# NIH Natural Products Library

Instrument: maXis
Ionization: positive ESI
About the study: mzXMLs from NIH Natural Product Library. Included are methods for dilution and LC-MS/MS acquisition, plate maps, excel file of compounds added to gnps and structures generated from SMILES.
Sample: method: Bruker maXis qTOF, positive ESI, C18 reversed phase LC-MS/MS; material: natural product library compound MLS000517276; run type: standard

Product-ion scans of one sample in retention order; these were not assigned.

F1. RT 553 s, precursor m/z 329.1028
top: 162.9359; 180.9453 | high: 95.9101; 108.9299; 116.9281; 120.9248; 160.9375; 164.9272; 172.9277; 181.0330; 182.9432; 190.9394; 190.9740; 208.9815; 216.9813; 230.9767; 245.0349; 291.0913

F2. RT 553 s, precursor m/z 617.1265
top: 240.9561 | high: 183.0497; 242.9569; 577.3297 | mid: 162.9376; 168.9359; 180.9476; 186.9510; 204.9793; 216.9826; 218.9976; 220.0741; 220.9803; 230.9942; 234.9941; 329.1049; 578.3497; 579.3223

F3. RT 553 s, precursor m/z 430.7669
top: 311.2938 | high: 110.1019; 129.0949; 157.9619; 158.9644; 166.8896; 226.9443; 230.9586; 238.8866; 309.2790; 313.3031; 314.8233; 364.3965 | low: 263.9839; 407.1775

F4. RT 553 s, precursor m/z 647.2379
top: 130.1599; 147.1172; 226.9534; 291.1234; 306.8895; 386.2370; 409.1452; 520.5849 | high: 121.0124; 159.9165; 171.0123; 188.1033; 189.0928; 238.9266; 347.1754; 385.2637; 643.9615; 645.6951

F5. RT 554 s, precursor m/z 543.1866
top: 162.9370; 180.9468; 329.1083; 540.3932 | high: 116.9291; 126.9690; 134.9404; 164.9282; 178.9333; 182.9431; 202.9764; 205.9301; 210.9725; 216.9840; 220.9848; 230.9962; 252.9658; 541.3952

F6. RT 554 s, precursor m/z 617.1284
top: 577.3353 | high: 134.9441; 216.9820; 218.9987; 224.9906; 230.9992; 232.9874; 240.9610; 242.9560; 329.1076; 330.1103; 409.1416; 578.3338; 579.3282 | mid: 162.9383; 178.9371; 275.0665; 411.1492

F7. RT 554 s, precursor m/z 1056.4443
top: 537.3953; 538.3984 | high: 539.3961 | mid: 540.3950 | low: 541.3959

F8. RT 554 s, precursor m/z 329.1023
top: 116.9317; 134.9433; 162.9349; 180.9494; 220.9754 | high: 109.9871; 158.9991; 163.9397; 164.9308; 182.9429; 184.9332; 194.9254; 208.9833; 218.9859; 218.9957; 222.9760; 231.0011; 252.9676

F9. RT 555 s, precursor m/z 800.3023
top: 459.2795; 749.3578 | high: 216.9815; 220.9755; 329.1127; 375.6903; 401.1437; 403.1450; 460.7864; 509.1214; 509.1560; 543.3735; 543.8782; 544.3628; 545.3532; 545.3857; 681.3529; 751.3602

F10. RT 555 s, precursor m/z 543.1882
top: 180.9471; 182.9436; 509.1423 | high: 162.9366; 164.9333; 190.9432; 202.9669; 204.9795; 208.9754; 210.9819; 216.9861; 222.9978; 224.9897; 233.9567; 234.9601; 329.1113; 403.1459; 540.3864

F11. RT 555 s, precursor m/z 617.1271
top: 240.9591 | high: 242.9572; 577.3285 | mid: 162.9339; 170.9742; 180.9417; 216.9832; 220.9764; 220.9954; 222.9967; 230.9929; 329.1078; 409.1494; 411.1500; 423.1606; 569.3124; 578.3592; 615.0856

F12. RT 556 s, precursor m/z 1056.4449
top: 537.3943; 538.3981 | high: 539.3972 | mid: 540.3979 | low: 541.4022; 543.3718

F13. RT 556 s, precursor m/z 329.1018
top: 162.9370 | high: 134.9418; 180.9477 | mid: 117.9559; 136.9385; 144.9335; 146.9356; 152.9938; 158.9591; 160.9743; 164.9406; 167.0047; 178.9350; 182.9457; 204.9837; 208.9749; 219.0774; 234.9553

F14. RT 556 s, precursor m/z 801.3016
top: 543.3757; 544.3674 | high: 143.0052; 329.1082; 340.9684; 375.1894; 502.9096; 513.1599; 537.3879; 544.8766; 545.8790; 749.3636; 754.3688 | mid: 158.9716; 168.9632; 268.0872; 334.1379; 479.7111

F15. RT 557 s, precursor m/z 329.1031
top: 134.9414; 162.9333; 202.9645 | high: 101.9630; 115.1431; 116.9296; 137.9405; 138.9381; 144.9365; 164.9321; 165.9239; 166.9266; 174.9892; 175.0155; 180.9630; 182.9400; 208.9712; 208.9914

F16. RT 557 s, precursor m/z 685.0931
top: 537.3889 | high: 172.0920; 173.0799; 180.0058; 228.0636; 242.9173; 266.8627; 283.2661; 343.8661; 350.9066; 499.2863; 538.3912; 589.4141; 603.4464; 683.4055 | mid: 345.8545; 349.8821; 568.2742

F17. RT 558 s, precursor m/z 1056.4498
top: 537.3921; 538.3960 | high: 539.3943 | mid: 540.3946 | low: 537.2546; 539.2628; 539.5298; 541.3945; 542.3928; 543.3582

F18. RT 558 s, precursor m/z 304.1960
top: 116.9317 | high: 130.1640; 132.9375; 146.9370; 160.9407; 171.0074; 172.1022; 176.9532; 176.9955; 212.2333; 213.2391; 213.9517; 218.9941; 220.9719; 229.9819; 230.9548; 234.1203 | mid: 183.1837

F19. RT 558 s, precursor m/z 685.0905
top: 537.3911 | high: 173.0869; 174.0818; 204.0460; 226.9526; 254.8856; 293.3494; 341.0150; 357.1486; 359.8770; 528.3041; 538.3992; 539.4002; 540.3991 | mid: 319.9315; 337.9164; 365.0985; 528.3453

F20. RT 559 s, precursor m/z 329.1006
top: 162.9384; 164.9316; 180.9449; 182.9405 | high: 114.9979; 132.9904; 134.9437; 147.9521; 158.9725; 164.9716; 166.9432; 167.0075; 190.9415; 190.9646; 194.9278; 216.9778; 218.9737; 246.0229

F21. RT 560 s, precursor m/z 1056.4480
top: 537.3930; 538.3964 | high: 539.3975 | mid: 540.3932 | low: 369.2150; 539.2799; 541.3844; 541.4153

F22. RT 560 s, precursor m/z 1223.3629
top: 577.3313; 578.3333 | high: 226.9498; 411.1299 | mid: 409.1408; 424.9036; 437.1749; 495.2873; 512.9918; 530.5073; 537.3818; 559.0035; 578.3672; 594.6051; 628.8377; 678.5439; 973.5925; 1069.5770

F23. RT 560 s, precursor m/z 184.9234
top: 98.9613 | high: 140.9558; 154.0637; 155.0696; 156.0637 | mid: 116.9526; 116.9698; 117.9772; 125.9660; 130.0643; 169.0766 | low: 130.9487

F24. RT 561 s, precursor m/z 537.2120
top: 168.8800; 257.1054; 286.1104; 422.6707; 461.2214 | high: 153.0698; 212.2088; 216.9815; 220.2656; 275.2079; 288.8336; 333.9952; 348.1938; 369.2088; 422.8426; 428.7440; 458.8608; 503.2029

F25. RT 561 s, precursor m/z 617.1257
top: 240.9614; 577.3300; 579.3259 | high: 139.8898; 150.9252; 160.9220; 182.0355; 190.9635; 194.9695; 220.2568; 222.0000; 231.0035; 282.0548; 301.0697; 329.1029; 329.1273; 409.1447; 411.1291

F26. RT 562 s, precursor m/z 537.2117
top: 253.0083; 369.2062; 377.1918; 385.1809 | high: 165.0662; 198.0132; 198.9778; 216.9796; 234.9771; 262.3271; 298.0625; 358.7909; 440.2646; 442.8116; 444.3751; 450.7286; 517.7269; 535.3915

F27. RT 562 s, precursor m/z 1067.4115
top: 553.3735 | mid: 537.3782; 554.3702; 555.3669 | low: 125.9393; 216.9845; 293.1249; 314.1810; 403.8262; 464.8232; 508.7498; 538.3996; 553.1886; 555.1927; 558.2416; 597.7883; 629.3221; 798.8613

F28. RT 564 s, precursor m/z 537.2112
top: 385.1763 | high: 95.0116; 172.9678; 198.9978; 232.9132; 235.0018; 331.1353; 342.3288; 356.2808; 365.1067; 369.1897; 372.0723; 388.8422; 390.8341; 403.1769; 404.1663; 411.8043; 478.3640

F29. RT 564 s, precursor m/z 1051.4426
top: 537.3952 | high: 538.3968 | mid: 539.3942 | low: 205.2335; 214.0569; 369.2076; 439.8264; 452.8943; 456.0557; 531.0098; 531.8010; 535.3336; 537.2421; 537.3314; 537.7186; 538.3009; 540.3972; 541.3915

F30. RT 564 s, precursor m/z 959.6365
top: 566.6954 | high: 123.9416; 146.0579; 259.9211; 301.2079; 411.4126; 493.6854; 544.9667; 611.6733; 713.9847; 727.6693; 734.0398; 781.3068; 852.6083 | mid: 478.2247; 636.3115; 825.9536; 872.9461

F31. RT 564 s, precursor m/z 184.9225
top: 98.9613; 126.9666 | high: 114.9543; 118.9676; 128.9623 | mid: 97.9674; 100.9632; 101.9489; 115.9603; 116.9695; 117.9618; 118.9368; 119.9592; 130.9556; 140.8850; 140.9512; 148.9624; 156.9776

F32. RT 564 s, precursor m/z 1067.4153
top: 553.3704 | high: 746.1133; 798.6251 | mid: 119.9025; 122.9222; 177.9769; 208.9626; 214.9138; 296.8509; 313.1933; 552.4306; 554.3682; 555.3789; 634.8011; 649.4468; 733.5168; 748.9924; 876.6841

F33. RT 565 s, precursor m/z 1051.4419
top: 537.3924 | high: 538.3961 | mid: 539.3963 | low: 203.1831; 311.2523; 369.2103; 392.3310; 405.9611; 418.3124; 481.9623; 533.5975; 536.6084; 540.3803; 540.4082; 541.4081; 553.9429; 571.3152; 841.5913

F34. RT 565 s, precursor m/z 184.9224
top: 98.9603; 126.9691; 130.9537 | high: 97.9715; 100.9347; 100.9567; 116.9704; 117.0539; 118.9674; 128.9590; 134.9510; 145.1238; 150.9572; 156.0813; 158.9614; 159.9692; 170.0721; 171.1093

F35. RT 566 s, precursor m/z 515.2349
top: 143.0146 | high: 104.9958; 115.0193; 198.9415; 207.0539; 214.9166; 277.0768; 277.8658; 329.3488; 365.0841 | mid: 144.0207; 183.9392; 214.1211; 331.0088; 357.9924; 393.1711; 414.4705; 443.4865

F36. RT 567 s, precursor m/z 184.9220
top: 98.9604; 101.9499; 114.9575; 116.9721 | high: 99.9673; 100.9347; 100.9587; 113.9610; 115.9669; 118.9413; 119.9614; 120.9488; 126.9654; 131.9483; 150.9621; 155.9694; 163.9661; 170.0747

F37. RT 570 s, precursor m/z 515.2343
top: 105.0011; 143.0195 | high: 133.0296; 143.0409; 158.9315; 172.0664; 214.9231; 248.8726; 250.9366; 268.8634; 366.8594; 393.3850; 486.7200 | mid: 188.9068; 261.0368; 290.0297; 387.7917; 480.9719

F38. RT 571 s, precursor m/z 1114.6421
top: 194.0351 | high: 196.0344 | mid: 112.0569; 131.9828; 154.1827; 154.8853; 169.1806; 191.0465; 192.0213; 192.8056; 195.0407; 197.0319; 206.0331; 810.5895; 821.6197; 1074.4932 | low: 961.6093; 1088.7625

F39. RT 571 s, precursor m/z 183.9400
top: 97.9680; 98.9610 | high: 110.0101; 113.9663; 125.9976; 126.9665; 128.9548; 139.0745; 141.9599; 146.9061; 155.9373; 162.0960; 168.0564; 178.9157 | mid: 101.9511; 118.9414; 142.1757; 171.0548

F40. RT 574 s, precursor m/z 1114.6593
top: 194.0359; 196.0336 | high: 195.0384 | mid: 96.9519; 100.8729; 142.8957; 162.0048; 192.0142; 197.0371; 206.0045; 251.1730; 429.7554; 703.2421; 864.6707; 927.7401; 1016.6370; 1021.4147; 1031.7643

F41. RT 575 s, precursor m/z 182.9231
top: 97.9685; 113.9653 | high: 98.9668; 100.9289; 101.9532; 114.9384; 115.9628; 116.8518; 118.9480; 127.9578; 128.9425; 131.0038; 148.9686 | mid: 96.9676; 112.9542; 117.9473; 141.9556; 169.0720

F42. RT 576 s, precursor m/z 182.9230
top: 97.9690 | high: 95.9734; 98.9571; 99.9375; 100.9368; 101.9511; 112.9596; 113.9631; 116.9709; 125.9619; 126.0043; 126.9646; 128.9622; 140.9562 | mid: 98.9769; 101.0028; 131.9805; 150.0198

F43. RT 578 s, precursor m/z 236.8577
top: 167.9172 | high: 105.0327; 120.9534; 122.8850; 145.8996; 150.9134; 154.0123; 162.8999; 184.9206; 198.0474; 213.9526; 215.9046; 219.8706 | mid: 206.0989

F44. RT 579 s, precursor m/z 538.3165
top: 303.8916; 306.2728; 328.2739; 328.8475; 408.1341; 454.9396; 457.7712; 470.7259 | high: 143.9994; 284.9408; 288.0197; 298.2694; 370.7729; 378.8335; 381.2895; 418.2765; 468.2721; 474.7372

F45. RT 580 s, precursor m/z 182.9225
top: 97.9689 | high: 113.9623 | mid: 95.0486; 95.9764; 97.9318; 98.9662; 100.9313; 100.9708; 101.9532; 102.9302; 114.9576; 116.9713; 118.9483; 126.9399; 126.9701; 131.9760; 132.9724; 140.9515

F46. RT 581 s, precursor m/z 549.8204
top: 115.9578; 186.9476; 431.9445; 457.7665 | high: 98.8857; 113.9631; 161.1268; 328.2591; 346.2807; 360.7846; 385.8262; 411.8977; 415.7886; 425.7663; 427.7110; 469.1419; 512.2851; 547.3628

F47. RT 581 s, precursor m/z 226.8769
top: 117.9341; 118.9478 | high: 100.9547; 101.9261; 101.9440; 113.9687; 128.9321; 135.9424; 138.9641; 141.9811; 146.9422; 150.9157; 156.9753; 159.9760; 174.8946; 185.9334; 195.8935; 207.8682

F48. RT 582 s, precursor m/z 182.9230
top: 97.9689 | high: 95.9763; 97.9124; 113.9649; 118.9433; 131.9781; 137.9641; 144.0446 | mid: 100.9355; 126.9712; 136.9514; 142.0593; 177.9771 | low: 138.9641

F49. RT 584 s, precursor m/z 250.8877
top: 97.9460; 132.9058 | high: 138.9431; 140.9278; 146.9003; 147.0750; 152.9593; 164.9489; 167.9174; 177.9187; 180.9259; 185.9286; 186.9259; 190.9061; 198.9333; 202.8600; 203.9301; 208.9313

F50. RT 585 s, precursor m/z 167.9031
top: 106.0775 | high: 128.4715; 131.6149; 131.8913

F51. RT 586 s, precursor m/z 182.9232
top: 97.9701 | high: 98.9610; 98.9768; 100.9308; 113.9674; 121.0277; 131.9507; 133.9749; 144.9011; 168.9347 | mid: 112.9668; 115.9563; 116.9722; 130.9695; 152.9962; 158.9590

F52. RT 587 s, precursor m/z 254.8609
top: 160.9097; 165.9012 | high: 123.0107; 150.9182; 167.9131; 168.9264; 168.9580; 182.0278; 201.9285; 210.0692; 216.9292; 218.8594; 234.9440; 236.9525; 248.8787 | mid: 176.8584; 180.9286

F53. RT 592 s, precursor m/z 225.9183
top: 138.9643 | high: 105.9342; 144.9276; 148.0034 | mid: 112.9542; 128.9368; 132.9059; 148.9492; 149.1144; 161.8985; 167.9094; 169.8985; 174.9870; 180.9260; 196.9119; 202.9792; 216.9557 | low: 135.9658

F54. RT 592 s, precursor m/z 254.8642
top: 183.9139; 198.9222 | high: 101.9492; 149.0075; 165.9193; 166.9746; 168.9283; 195.9328; 203.9373; 204.8237; 227.9050; 247.8188

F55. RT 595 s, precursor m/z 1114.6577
top: 194.0359 | high: 194.1173; 195.0519; 196.0329; 197.0320; 620.0864; 638.7254; 646.0599; 886.0459 | mid: 192.0244; 194.1456; 195.0312; 204.0298; 207.8771; 252.1330; 1032.9032 | low: 193.9626; 553.3892

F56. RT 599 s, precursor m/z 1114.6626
top: 194.0357 | high: 196.0334 | mid: 102.0695; 189.0623; 195.0390; 196.1162; 202.0186; 687.6734; 862.8438; 873.1461; 886.6833; 913.5528; 959.5101; 1048.7534 | low: 194.9501; 786.5170; 918.7214; 1003.6547

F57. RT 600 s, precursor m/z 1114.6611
top: 194.0341; 196.0367 | high: 131.8272; 195.0392; 205.0228; 759.1694; 901.4545 | mid: 167.0129; 212.0033; 337.2406; 649.1938; 801.4743; 812.8680; 872.9410; 878.9846; 886.8145; 947.0673; 1042.7173
